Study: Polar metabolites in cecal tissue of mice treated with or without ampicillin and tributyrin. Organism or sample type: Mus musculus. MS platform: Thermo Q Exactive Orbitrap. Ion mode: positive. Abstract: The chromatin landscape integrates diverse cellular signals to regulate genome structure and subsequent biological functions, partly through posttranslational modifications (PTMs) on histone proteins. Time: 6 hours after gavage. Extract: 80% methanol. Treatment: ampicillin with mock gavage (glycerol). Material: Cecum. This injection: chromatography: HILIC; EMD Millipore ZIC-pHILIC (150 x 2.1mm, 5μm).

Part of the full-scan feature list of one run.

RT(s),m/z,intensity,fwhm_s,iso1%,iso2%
538,272.113,8.4e4,8,-,-
540,134.118,4.7e5,15,-,-
540,189.124,1.4e5,11,-,-
540,91.025,1.1e5,8,-,-
540,478.241,8.1e4,21,25,8
542,234.077,4.4e5,44,-,-
542,159.113,3.8e5,17,-,-
542,216.098,3.3e5,11,-,-
542,103.131,9.2e4,10,-,-
542,839.463,3.0e5,13,-,-
542,839.663,2.6e5,13,4,-
542,839.262,2.3e5,15,23,-
542,839.863,1.8e5,13,-,-
542,840.064,1.1e5,13,-,-
542,458.196,1.0e5,19,24,-
542,839.062,1.0e5,13,-,-
542,699.720,7.8e4,17,-,-
542,699.553,7.2e4,15,116,-
544,162.112,7.5e5,17,-,-
544,661.404,1.1e5,15,40,7
544,498.260,8.6e4,17,32,-
546,118.122,5.2e5,11,-,-
546,149.060,4.8e5,13,-,-
546,60.081,4.4e5,19,-,-
546,250.051,4.3e5,50,-,-
546,207.113,3.6e5,13,-,-
546,131.049,3.3e5,11,-,-
546,245.150,2.8e5,34,-,-
546,190.086,2.4e5,10,-,-
546,204.027,2.3e5,15,-,-
546,148.097,1.4e5,23,-,-
546,507.114,7.1e4,17,26,-
547,145.049,5.8e5,15,-,-
547,103.054,4.0e5,15,-,-
547,102.091,3.7e5,8,-,-
548,565.177,4.2e5,27,26,-
548,587.159,3.7e5,21,27,6
548,603.133,1.6e5,21,24,9
548,604.327,1.2e5,31,35,8
549,118.122,7.3e5,13,-,-
549,217.155,3.6e5,6,-,-
549,204.217,2.9e5,25,-,-
549,118.127,2.8e5,11,-,-
551,86.031,2.2e5,17,-,-
552,572.234,1.5e5,15,31,8
552,445.111,7.3e4,19,-,-
553,407.239,3.1e5,8,-,-
553,71.872,1.7e5,11,-,-
555,102.091,6.3e5,13,-,-
555,288.192,3.3e5,10,-,-
557,60.081,7.2e5,15,-,-
557,610.360,2.7e5,13,32,7
559,147.115,7.1e5,11,-,-
559,166.107,4.8e5,15,-,-
559,242.100,3.7e5,8,-,-
561,202.107,2.4e5,13,-,-
561,538.250,1.6e5,13,26,-
563,158.118,1.7e5,66,-,-
565,104.107,4.6e5,11,-,-
565,132.066,2.6e5,17,-,-
565,839.464,1.7e5,19,9,-
566,133.099,6.7e5,15,-,-
566,87.093,2.0e5,9,-,-
566,227.139,1.8e5,17,-,-
567,727.351,8.2e5,13,37,14
567,858.445,3.0e5,11,44,15
567,647.394,2.5e5,13,34,7
567,839.663,1.4e5,22,-,-
567,839.262,1.3e5,24,24,-
567,520.273,1.2e5,13,26,-
567,602.311,1.1e5,21,34,-
567,629.383,8.6e4,13,40,-
567,785.589,8.5e4,41,-,-
567,734.368,8.0e4,13,31,-
567,840.063,7.7e4,21,-,-
567,852.391,7.4e4,21,40,13
567,749.332,7.4e4,11,35,-
567,610.266,6.6e4,15,39,-
568,202.119,7.8e5,15,-,-
568,138.116,7.1e5,15,-,-
568,186.113,6.8e5,15,-,-
568,370.234,3.8e5,15,-,-
568,300.121,2.7e5,13,-,-
568,238.111,2.0e5,11,-,-
568,180.146,1.9e5,7,-,-
568,296.089,1.8e5,19,-,-
568,194.129,1.4e5,15,-,-
568,242.158,1.4e5,26,-,-
568,132.053,1.3e5,11,-,-
568,174.132,1.1e5,9,-,-
569,839.863,1.2e5,17,-,-
570,157.170,2.8e5,32,-,-
570,128.070,1.7e5,28,-,-
570,91.107,1.3e5,9,-,-
570,217.155,8.0e4,13,-,-
570,480.278,3.4e5,19,29,3
570,462.268,3.4e5,19,28,4
570,498.289,3.2e5,19,28,-
570,468.250,1.6e5,21,25,-
570,615.180,9.1e4,38,-,-
